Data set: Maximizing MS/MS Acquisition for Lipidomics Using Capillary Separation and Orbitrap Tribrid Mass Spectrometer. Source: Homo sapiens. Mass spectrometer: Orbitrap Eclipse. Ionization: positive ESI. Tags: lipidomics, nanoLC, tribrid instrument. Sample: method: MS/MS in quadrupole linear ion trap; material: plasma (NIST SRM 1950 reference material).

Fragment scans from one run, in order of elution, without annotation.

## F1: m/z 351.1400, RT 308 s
322.9841 8; 292.9160 9; 245.8341 11; 244.0291 9; 243.0160 17; 232.7710 11; 228.0750 100; 220.9800 10; 210.1611 7; 202.1560 11; 184.1020 10; 123.1091 9; 101.0451 60; 96.9841 8; 95.0381 8; 90.8930 32; 80.9690 9; 59.0280 9

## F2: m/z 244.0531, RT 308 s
222.1240 77; 216.8740 2; 204.0081 100; 202.0841 5; 166.0860 3; 165.0710 2; 162.9870 2; 160.9501 2; 145.0040 7; 126.0430 3; 102.0560 2; 100.1020 4; 99.0540 6; 84.9610 3; 83.9700 8; 83.0441 4; 72.9820 2; 54.9810 6

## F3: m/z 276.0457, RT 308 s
257.9041 7; 252.9090 9; 226.8181 14; 225.8860 8; 222.0750 95; 204.0170 100; 180.8611 9; 159.0550 11; 145.1671 11; 135.9721 8; 126.1071 7; 111.1491 7; 99.0060 56; 90.9520 18; 85.0110 8; 84.0190 11; 58.0260 10; 56.9961 10

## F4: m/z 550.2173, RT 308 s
372.1390 58; 370.2480 23; 356.1250 32; 299.9041 32; 298.1010 35; 242.2710 22; 241.0480 59; 240.0420 85; 239.0910 100; 228.0701 26; 227.0250 80; 226.0630 55; 225.0800 31; 224.1150 29; 223.1100 100; 222.0890 67; 221.1011 44; 148.9000 26

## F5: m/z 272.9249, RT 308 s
255.2340 59; 254.8980 40; 245.1910 71; 244.8360 100; 231.0491 38; 222.9061 40; 216.1261 35; 215.1450 36; 213.1081 26; 203.2040 40; 175.0830 26; 158.9140 43; 142.9901 51; 106.9330 28; 95.0360 43; 90.8680 74; 84.9620 35; 56.9131 57

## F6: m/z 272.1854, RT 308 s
254.1130 6; 203.1280 6; 201.9480 8; 172.1380 6; 163.9951 100; 145.0000 7; 142.0240 7; 125.0821 8; 123.1261 14; 102.1221 8; 99.0940 5; 84.8821 7; 84.0480 9; 81.0241 11; 69.0801 5; 67.0321 8; 57.9890 30; 56.9510 9

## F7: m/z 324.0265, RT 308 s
297.9630 10; 264.0100 16; 245.8740 11; 222.0170 21; 213.9260 14; 202.1571 27; 182.9770 26; 164.0621 100; 145.1920 37; 123.0641 19; 120.0130 10; 115.0921 65; 102.1140 18; 101.1180 38; 98.9680 22; 86.9630 19; 69.0240 10; 59.0071 17

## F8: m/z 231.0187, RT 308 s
213.0161 100; 203.0470 78; 184.9630 23; 174.9151 65; 172.9461 29; 161.0400 65; 156.9050 29; 149.0281 22; 147.0230 50; 137.0580 26; 133.0141 23; 129.0100 30; 107.0921 36; 101.0261 26; 95.0790 23; 84.9840 51; 69.0650 32; 56.9550 58

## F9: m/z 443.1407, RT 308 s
315.2991 4; 240.0110 6; 239.1301 6; 222.0390 5; 221.0771 4; 203.1140 100; 185.0551 26; 166.9830 6; 149.0880 3; 139.0871 14; 121.1220 5; 70.9810 8; 56.9911 6

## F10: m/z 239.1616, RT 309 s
222.1250 62; 214.0031 38; 189.0191 18; 184.0391 18; 157.9050 22; 155.8070 25; 135.0170 29; 126.0850 19; 125.0910 16; 116.9950 61; 113.9501 15; 102.9551 25; 98.9000 100; 92.0410 24; 90.9420 38; 90.1150 18; 86.0970 41; 56.9880 15

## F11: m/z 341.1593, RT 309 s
324.9480 34; 323.1790 3; 273.1470 6; 272.8321 10; 245.0141 3; 239.0310 3; 211.0071 3; 202.1741 3; 143.0360 6; 99.0741 100; 91.0980 77; 84.9950 3; 80.9560 3; 74.9741 3; 72.9960 73; 57.9390 4; 56.9100 6; 54.9831 13

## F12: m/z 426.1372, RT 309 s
409.0730 4; 349.9191 4; 349.0850 36; 346.1620 4; 327.1580 8; 285.2860 15; 284.9041 7; 270.9980 72; 246.9911 4; 230.9740 6; 228.9191 100; 220.9830 7; 202.0530 6; 197.2131 4; 193.1310 4; 123.0770 6; 102.0591 10; 100.9990 11

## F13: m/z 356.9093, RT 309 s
310.9671 7; 289.0820 27; 286.9931 33; 286.0880 8; 284.8530 7; 270.8380 7; 250.1561 7; 220.8690 71; 216.1190 32; 202.2120 16; 143.1001 11; 123.1531 18; 93.0650 6; 90.9790 100; 84.0061 8; 80.9420 10; 74.9431 8; 73.0700 30

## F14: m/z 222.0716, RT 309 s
209.0490 9; 205.0040 23; 178.9020 9; 176.9670 8; 163.0990 3; 148.9610 100; 121.0751 3; 109.0740 3; 100.0400 4; 93.0440 8; 92.0730 4; 91.0440 16; 75.0100 6; 73.0720 15; 71.0190 3; 69.0630 3; 56.9300 3; 44.9270 3

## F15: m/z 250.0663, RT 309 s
232.2730 32; 231.8650 45; 227.0140 60; 225.0060 34; 208.8531 31; 204.1360 51; 201.9920 63; 194.0131 38; 158.9941 51; 145.0681 100; 123.1340 40; 114.9291 42; 102.1390 44; 101.0180 32; 99.0510 77; 84.0750 55; 81.0561 55; 57.9431 52

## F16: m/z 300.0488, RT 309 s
250.1420 21; 245.2890 10; 216.1221 67; 202.1021 52; 193.1720 30; 184.0660 11; 159.0051 21; 145.0840 11; 143.0361 57; 123.0861 89; 115.1080 11; 102.1261 50; 99.0190 15; 86.0141 100; 85.0360 17; 84.0620 17; 81.0800 27; 56.9940 24

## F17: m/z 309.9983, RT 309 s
291.8671 13; 265.0570 15; 215.9081 21; 202.9910 10; 202.0790 19; 191.0090 10; 179.1100 11; 165.1561 21; 163.9791 48; 144.8791 16; 115.0240 11; 101.9980 11; 101.0760 100; 84.9630 10; 81.0470 13; 60.0061 16; 59.0150 56; 56.9111 24

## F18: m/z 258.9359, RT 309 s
240.9200 16; 231.1990 18; 230.8850 13; 215.0260 100; 212.9040 52; 185.0490 14; 182.9040 17; 175.1811 15; 167.0130 26; 158.9471 86; 156.9180 16; 142.0470 16; 128.9470 34; 111.0801 24; 99.0270 16; 86.0110 17; 82.9991 13; 56.9550 13

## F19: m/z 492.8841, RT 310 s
424.6780 19; 412.9400 11; 392.7280 15; 391.9341 9; 386.0760 16; 378.8410 13; 356.7391 13; 314.6571 16; 298.7040 12; 288.8600 100; 284.9530 10; 255.0031 10; 221.1521 22; 220.8090 18; 203.1431 10; 202.1021 14; 102.0490 14; 90.9990 50

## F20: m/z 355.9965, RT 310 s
338.0820 8; 286.1010 56; 284.9301 43; 282.3420 7; 270.0400 6; 251.0281 10; 249.0871 11; 232.9570 33; 215.1561 10; 214.7560 12; 202.0780 8; 177.1650 7; 160.9071 13; 91.9960 17; 91.0281 100; 73.9520 19; 73.0321 57; 56.8990 12

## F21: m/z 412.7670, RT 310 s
362.7640 55; 341.1701 37; 329.0460 13; 312.6651 72; 304.0840 18; 297.2210 15; 284.1790 31; 276.9651 13; 232.9720 19; 212.0250 15; 202.1181 100; 140.1171 30; 123.1271 76; 102.1121 17; 95.1241 13; 80.9091 20; 57.9911 26; 57.0680 18

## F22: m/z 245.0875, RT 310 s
227.1610 3; 221.9980 71; 216.9640 2; 203.9960 100; 202.0331 6; 174.0940 3; 166.0211 3; 165.0851 2; 163.0111 3; 144.9870 7; 102.1050 2; 100.0851 3; 99.0321 7; 85.0010 4; 84.0080 6; 83.0930 6; 55.9520 2; 54.9210 6

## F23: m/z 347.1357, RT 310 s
329.2081 12; 291.0300 16; 247.1381 8; 245.9380 8; 224.0860 100; 222.9140 6; 221.9611 13; 206.2300 11; 189.0351 5; 142.9360 22; 142.0781 6; 124.1310 13; 123.1471 8; 103.0801 11; 102.0420 21; 100.1091 12; 90.9790 11; 80.9510 31

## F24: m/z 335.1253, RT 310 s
323.8191 11; 307.6920 12; 230.9241 16; 229.0051 14; 226.9430 10; 224.1151 10; 212.9171 100; 182.2070 11; 164.0721 30; 150.0201 11; 149.1120 17; 143.0230 10; 135.1230 10; 133.0330 10; 91.0440 23; 85.0291 33; 80.9010 12; 57.0020 13

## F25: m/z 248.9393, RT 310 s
231.2050 22; 226.0560 16; 223.0700 18; 221.0510 41; 204.0771 15; 203.1230 15; 193.0780 78; 189.0671 21; 174.9660 14; 161.0910 100; 160.1281 20; 136.9340 24; 134.9930 12; 115.0081 16; 109.1000 21; 85.9951 13; 84.9510 14; 59.0630 35

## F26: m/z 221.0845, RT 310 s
208.9880 7; 205.1100 35; 179.0260 8; 176.9780 5; 148.9570 100; 121.0820 3; 107.1050 4; 100.0380 8; 95.0900 3; 93.0760 8; 91.0810 14; 75.0240 8; 73.9591 2; 73.0141 16; 69.0620 3; 58.9210 3; 55.0291 3; 44.9120 4

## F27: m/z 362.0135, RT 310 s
362.0170 13; 345.9680 2; 316.2050 3; 303.8690 2; 275.7731 2; 275.1520 2; 261.9970 4; 239.0141 6; 230.0330 3; 225.7961 5; 220.9401 20; 187.0270 2; 164.0420 25; 123.0150 2; 102.0281 9; 91.0051 100; 80.9990 3

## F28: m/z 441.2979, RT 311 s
352.3521 14; 352.0220 27; 341.4160 5; 341.0320 6; 334.6870 6; 314.9800 3; 258.1601 2; 216.1081 4; 184.1211 12; 158.8950 2; 140.0910 9; 122.9640 9; 99.0001 100

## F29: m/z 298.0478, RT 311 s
283.9290 28; 281.9300 24; 279.9561 88; 228.0371 55; 227.0720 95; 225.9870 35; 215.9491 23; 201.9170 21; 182.0201 18; 164.0031 100; 156.8520 19; 142.0920 17; 110.9630 17; 91.9730 17; 91.0191 19; 80.9671 24; 74.0651 19; 72.8860 29

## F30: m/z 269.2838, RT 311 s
99.0770 100; 97.0411 3; 81.0890 6; 68.9860 4; 56.9830 5; 54.9510 26

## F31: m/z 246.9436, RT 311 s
229.0410 4; 224.0000 100; 219.1790 3; 204.0010 5; 189.0870 2; 187.2281 2; 174.8940 7; 173.1530 2; 168.1020 7; 151.9340 2; 149.0111 2; 131.0460 2; 100.0790 30; 86.1050 3; 54.9061 7

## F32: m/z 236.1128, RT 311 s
219.9440 35; 219.2760 39; 201.1971 32; 161.0280 47; 148.8951 31; 137.1040 37; 133.0500 33; 121.0140 41; 111.0361 28; 109.0810 40; 107.1081 35; 105.1040 39; 95.0950 45; 90.9700 100; 81.0750 31; 69.0230 34; 58.9650 100; 56.9030 64

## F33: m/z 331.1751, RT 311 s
271.0760 28; 263.0630 6; 258.9690 6; 239.0531 5; 229.0710 32; 221.0291 5; 214.8591 6; 176.8400 6; 175.0520 6; 117.1030 7; 108.0170 15; 98.9871 100; 91.9741 8; 91.1011 8; 86.0850 7; 80.8891 4; 56.9050 7; 54.8990 5

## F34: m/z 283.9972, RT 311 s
202.0520 4; 164.0870 2; 143.0721 100; 142.0480 92; 123.1440 2; 89.1000 19; 88.1080 49; 84.1090 3; 81.0140 2; 55.9220 4; 54.9571 15

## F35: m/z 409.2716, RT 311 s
391.1280 16; 385.2540 12; 365.2081 13; 353.2660 10; 331.1130 11; 302.2851 16; 285.9930 9; 271.1390 86; 266.7951 11; 265.3051 29; 241.9021 10; 234.2231 9; 228.9330 100; 192.9860 10; 144.9110 10; 123.0320 22; 84.9751 13; 54.9810 9

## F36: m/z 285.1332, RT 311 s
268.8590 30; 243.9610 24; 226.0801 21; 202.0441 26; 143.9870 100; 143.0760 53; 142.1041 67; 109.0551 20; 98.9860 66; 95.1000 21; 90.9600 24; 88.0280 40; 84.9570 42; 84.0221 71; 80.9931 49; 71.0770 21; 56.9550 31; 54.9720 35

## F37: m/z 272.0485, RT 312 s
248.9621 5; 243.8920 6; 225.9671 5; 213.0450 7; 202.1360 13; 163.9931 100; 161.1751 5; 144.9440 8; 141.9020 9; 128.1210 5; 115.0380 8; 98.9990 10; 85.0411 13; 83.0501 10; 81.0590 14; 67.0030 7; 57.9100 40; 56.9621 16

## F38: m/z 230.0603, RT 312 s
220.0040 20; 211.9850 57; 204.0891 22; 202.0170 100; 186.0410 58; 183.9930 21; 175.9270 13; 173.9770 22; 156.0210 11; 147.9880 26; 124.0611 10; 110.9280 10; 109.1041 11; 100.9850 16; 100.0631 18; 88.9670 62; 86.0441 14; 56.9090 10

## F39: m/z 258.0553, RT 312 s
240.1530 7; 230.0470 100; 211.8711 30; 202.1410 14; 186.0540 7; 184.0210 8; 176.0340 11; 174.1620 5; 158.0150 15; 125.0200 6; 123.0981 23; 118.0510 6; 106.9761 5; 102.0951 10; 86.0650 4; 81.1100 13; 57.9721 49; 57.0790 7

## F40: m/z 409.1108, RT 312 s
390.8710 5; 380.7431 4; 363.0840 5; 351.1910 4; 349.3151 7; 340.9470 15; 303.2881 5; 273.3130 4; 272.9030 26; 271.0530 86; 240.9380 4; 228.9800 100; 220.9690 4; 211.1100 5; 82.8830 5; 80.9020 7; 70.9550 5; 56.9131 10

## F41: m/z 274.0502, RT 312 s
256.0540 11; 254.2940 6; 253.9200 6; 220.0370 70; 211.1651 8; 202.0840 100; 194.8720 6; 174.1950 6; 163.8521 22; 157.0870 6; 141.0090 10; 132.9101 6; 98.9700 7; 95.1270 8; 84.9430 7; 68.8790 7; 66.9571 5; 57.0551 13

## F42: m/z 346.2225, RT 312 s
291.1710 15; 247.0160 11; 246.0660 11; 224.0441 100; 222.1070 16; 205.9591 8; 203.9181 7; 189.0941 6; 143.0600 7; 142.1251 9; 124.0841 17; 123.1350 19; 103.0761 13; 102.0510 43; 100.0301 22; 99.1280 6; 90.9881 8; 80.9551 9

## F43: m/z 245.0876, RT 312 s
222.9561 35; 222.0750 27; 205.0490 60; 204.0630 45; 201.9491 21; 189.1091 21; 164.0150 89; 161.8521 24; 145.9650 19; 144.9641 23; 115.0971 100; 102.0840 33; 99.0970 35; 96.9840 15; 83.9300 27; 82.9641 19; 69.0360 52; 54.9010 25

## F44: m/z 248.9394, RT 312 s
232.1270 56; 227.1480 24; 224.9590 24; 221.8291 27; 208.8070 23; 206.0031 43; 204.0750 91; 202.0961 62; 193.9810 32; 161.0020 20; 159.0230 33; 144.9700 65; 115.0660 24; 100.9850 34; 98.9790 83; 84.0031 59; 81.0690 100; 57.9151 47

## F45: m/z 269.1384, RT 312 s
215.7541 9; 212.0190 6; 164.0310 71; 158.1190 22; 132.9060 7; 123.0570 8; 119.1100 7; 107.0390 5; 102.0270 9; 100.0321 42; 99.0400 100; 97.0760 4; 96.0421 5; 89.0150 7; 84.0790 8; 80.9600 10; 70.9930 13; 57.0220 28

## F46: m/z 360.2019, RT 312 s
307.3541 8; 260.2320 9; 259.8790 11; 216.1250 36; 209.1930 9; 184.1450 9; 163.9491 18; 162.9010 72; 158.9310 29; 146.0590 9; 142.1251 12; 123.0480 17; 105.0850 18; 102.0630 100; 100.9580 12; 100.0390 13; 99.0480 70; 73.0020 15

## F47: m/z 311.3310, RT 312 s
292.9840 2; 239.0550 100; 226.9851 6; 225.0531 36; 221.0570 82; 100.9950 3; 97.1321 3; 91.0430 22; 85.0210 4; 83.0790 3; 72.9490 17; 71.0781 3; 69.0320 4; 56.9401 7

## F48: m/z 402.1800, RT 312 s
316.0561 31; 299.1320 27; 298.0531 46; 297.0470 30; 242.0910 36; 240.9910 43; 240.1980 28; 227.9260 30; 227.1591 61; 225.8470 46; 223.9650 40; 222.9481 42; 222.1411 30; 221.1361 28; 149.0810 100; 90.9950 34; 71.0550 63; 56.9570 53

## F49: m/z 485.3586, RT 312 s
469.0181 33; 428.0810 18; 381.4120 16; 333.0740 21; 329.9600 15; 302.9830 15; 284.0130 24; 262.9910 75; 203.2340 22; 185.1930 100; 184.8510 28; 184.1440 87; 171.1960 15; 129.0471 14; 111.0760 13; 102.9800 24; 102.0930 24; 84.1041 15

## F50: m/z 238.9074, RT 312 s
221.0070 98; 196.9520 11; 179.1280 7; 170.9860 8; 162.9630 14; 148.9470 11; 137.0770 7; 133.0690 13; 123.0270 12; 109.1390 12; 105.0210 38; 94.9931 12; 92.9841 6; 91.0410 100; 89.0661 31; 72.9830 18; 56.9581 9; 54.9350 7

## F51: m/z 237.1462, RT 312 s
219.0220 27; 181.1720 28; 162.9380 26; 161.1120 40; 148.9441 34; 125.1610 37; 121.0480 59; 109.0700 43; 106.9820 32; 104.9871 30; 97.0550 27; 95.0780 65; 93.0111 36; 91.0070 98; 85.0301 32; 80.8951 34; 58.9821 100; 56.9691 35

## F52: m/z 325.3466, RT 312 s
307.2001 34; 215.1441 18; 183.0831 15; 143.0270 10; 134.9221 26; 125.0481 17; 123.0470 12; 110.9880 14; 101.0641 11; 97.1210 27; 84.9850 18; 83.9410 11; 83.1040 23; 81.0051 13; 71.0421 36; 68.9800 31; 58.9510 13; 57.0590 100

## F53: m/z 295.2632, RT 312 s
227.0240 17; 225.0421 100; 216.0750 3; 202.0220 4; 158.9230 3; 143.0650 4; 123.1090 5; 102.0950 6; 91.0500 31; 85.0201 3; 81.0351 4; 73.0240 22; 57.0261 4

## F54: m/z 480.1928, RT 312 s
373.0320 77; 357.0700 40; 335.7590 33; 303.2211 38; 301.0960 77; 299.9060 72; 299.0920 68; 297.2850 96; 241.1000 71; 240.1221 52; 227.0581 100; 224.9571 69; 222.9471 96; 222.0121 31; 151.0330 67; 149.9640 60; 149.0710 52; 90.9911 33

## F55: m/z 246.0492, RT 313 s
223.1310 52; 222.0110 24; 217.9131 14; 205.0200 71; 204.1260 62; 202.1720 30; 189.1270 18; 164.1160 76; 162.0630 34; 146.0300 32; 145.0481 20; 115.1141 100; 102.0760 49; 101.0321 40; 98.9960 44; 84.0610 36; 69.0780 45; 54.9780 19

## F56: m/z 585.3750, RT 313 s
497.1620 7; 489.2820 6; 485.3210 37; 467.1731 7; 449.3200 9; 402.0871 10; 385.2600 23; 355.9690 8; 341.2891 7; 328.1400 9; 324.2530 5; 302.2470 7; 284.1660 100; 246.2110 14; 245.8370 5; 202.0331 50; 184.1881 67; 83.9540 24

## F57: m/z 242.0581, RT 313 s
233.9340 9; 216.1360 83; 214.0170 23; 175.9111 39; 163.9740 40; 159.9331 50; 157.9570 100; 145.0761 7; 143.0501 5; 126.0250 51; 123.0920 11; 115.9810 5; 102.0020 11; 86.0090 49; 85.1051 5; 81.0381 13; 57.9220 6; 56.9440 7

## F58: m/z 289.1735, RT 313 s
270.8900 2; 243.0991 3; 220.9070 17; 187.0401 2; 166.0950 9; 148.0390 12; 99.0591 12; 90.9570 100; 83.0550 2; 71.0291 2

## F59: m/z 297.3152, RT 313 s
283.2120 24; 281.0051 12; 229.0441 17; 226.9801 100; 226.1020 24; 225.0270 34; 111.0910 5; 92.9720 6; 90.9561 26; 84.9860 10; 82.9870 6; 74.9911 8; 73.9640 5; 73.0140 23; 71.0160 8; 68.9890 10; 56.9590 32; 54.9170 37

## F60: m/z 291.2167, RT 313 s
273.0161 18; 232.9670 23; 223.0641 22; 220.1861 32; 179.1671 18; 160.9430 18; 145.0101 24; 136.9990 18; 135.0851 18; 123.0870 35; 121.0931 47; 96.8820 19; 95.0640 23; 90.9061 21; 84.8880 19; 81.0881 22; 69.0590 18; 56.9670 100

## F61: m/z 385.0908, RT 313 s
335.2440 25; 334.7050 50; 299.0851 13; 284.8730 30; 284.1740 15; 239.1490 30; 234.1390 23; 227.0891 14; 225.0251 69; 221.1501 24; 202.0690 25; 184.1611 23; 167.0450 12; 149.0270 14; 123.1500 29; 102.0780 100; 81.0520 11; 73.0001 12

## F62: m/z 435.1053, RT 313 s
385.2961 12; 384.7870 18; 335.1671 59; 311.8510 13; 298.8510 14; 284.7690 17; 284.2700 27; 234.1650 13; 211.0110 13; 202.0441 100; 184.1050 25; 163.9670 30; 145.0700 10; 123.0250 46; 102.0620 59; 98.9181 65; 84.0060 9; 80.9470 15

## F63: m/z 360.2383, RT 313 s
271.1180 9; 260.1460 21; 236.9381 13; 219.9330 9; 218.7441 15; 216.1111 41; 163.9121 17; 163.0310 60; 159.0200 29; 123.0630 33; 115.0551 26; 102.0701 100; 101.0860 40; 100.0110 35; 99.0521 91; 85.0370 12; 81.0721 14; 56.9281 13

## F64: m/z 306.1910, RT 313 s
288.1520 11; 287.8460 4; 260.1600 7; 228.1311 10; 201.9470 5; 200.9951 17; 182.9041 91; 165.8371 8; 164.9501 68; 164.0211 71; 158.8921 4; 145.0031 5; 143.1691 5; 113.0851 8; 102.0070 10; 98.9660 100; 95.0320 5; 73.0530 15

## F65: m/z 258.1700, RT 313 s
241.0211 12; 230.9601 23; 214.9991 100; 212.9310 58; 198.9860 11; 185.1520 14; 183.0430 17; 175.0150 22; 166.8280 32; 158.9530 64; 156.9720 22; 129.0020 27; 111.1030 19; 100.9671 15; 99.0020 11; 86.0300 23; 71.0360 11; 57.9450 11

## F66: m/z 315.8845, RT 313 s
265.8181 3; 246.1150 3; 216.1100 100; 201.9900 4; 184.0990 5; 176.0910 31; 159.0320 13; 128.1290 4; 123.1230 16; 115.0841 4; 102.9850 3; 91.0580 2; 85.0830 5; 84.1070 5; 81.0550 5; 61.9770 5

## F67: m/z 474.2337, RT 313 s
474.2271 87; 457.1340 8; 388.1580 11; 361.1180 10; 343.9630 16; 343.1131 11; 340.0261 9; 333.0250 26; 332.7060 12; 316.7100 8; 260.2100 79; 259.7310 15; 243.0141 9; 216.0430 100; 176.1210 8; 118.9460 11; 84.0050 19; 80.9290 9

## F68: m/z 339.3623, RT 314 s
321.0421 40; 309.1620 26; 279.0650 21; 243.1571 35; 222.8211 17; 177.0240 20; 173.0651 33; 157.1551 20; 125.1560 18; 104.9301 21; 97.0291 79; 87.0140 19; 85.0040 76; 83.0070 53; 81.0370 21; 71.0540 73; 69.0220 36; 56.9601 100

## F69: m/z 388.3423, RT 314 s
355.0811 9; 301.0300 6; 285.0320 10; 247.0700 11; 241.1030 9; 227.9831 7; 226.8540 16; 226.1110 7; 223.9341 6; 223.0910 7; 150.0411 7; 147.0920 64; 128.9460 100; 111.0050 62; 90.9750 6; 72.9850 10; 71.0660 23; 56.9720 12

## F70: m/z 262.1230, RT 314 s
244.0621 51; 222.0370 23; 221.0670 11; 220.2751 31; 219.8990 32; 217.9831 23; 216.0640 14; 204.0070 49; 202.0331 100; 200.0480 7; 175.1820 8; 174.0281 13; 164.1871 9; 160.0690 10; 148.9511 15; 109.0860 16; 99.0660 66; 56.9620 10

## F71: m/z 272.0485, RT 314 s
255.1400 100; 245.0391 31; 230.8170 19; 215.0190 24; 213.2220 23; 209.0880 20; 203.2410 17; 186.9331 19; 170.9261 18; 164.9781 36; 164.0280 24; 158.8880 19; 142.9200 35; 135.1351 16; 115.1361 24; 109.1111 29; 90.9420 56; 57.0040 34

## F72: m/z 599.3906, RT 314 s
499.1940 25; 467.3500 8; 459.1111 7; 416.2060 5; 386.0900 3; 385.2680 47; 367.2471 4; 301.9971 8; 298.2350 100; 285.2471 13; 245.1230 5; 216.0361 82; 202.1800 8; 184.1261 92; 166.0820 14; 123.1040 11; 102.1170 36; 84.0480 12

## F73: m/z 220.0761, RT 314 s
205.1550 2; 201.9890 100; 142.0040 8; 140.8910 3; 105.9710 2; 105.1280 3; 95.9270 14; 94.9331 11; 92.0711 2; 77.0200 3

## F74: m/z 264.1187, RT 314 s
247.0110 3; 246.0150 4; 235.9710 2; 222.0320 100; 220.9940 3; 220.1321 2; 206.1600 6; 204.9341 4; 204.0170 46; 202.0211 3; 149.9800 2; 143.9400 5; 142.1550 2; 123.0871 9; 101.0290 4; 100.0321 4; 87.0501 4; 57.0600 2
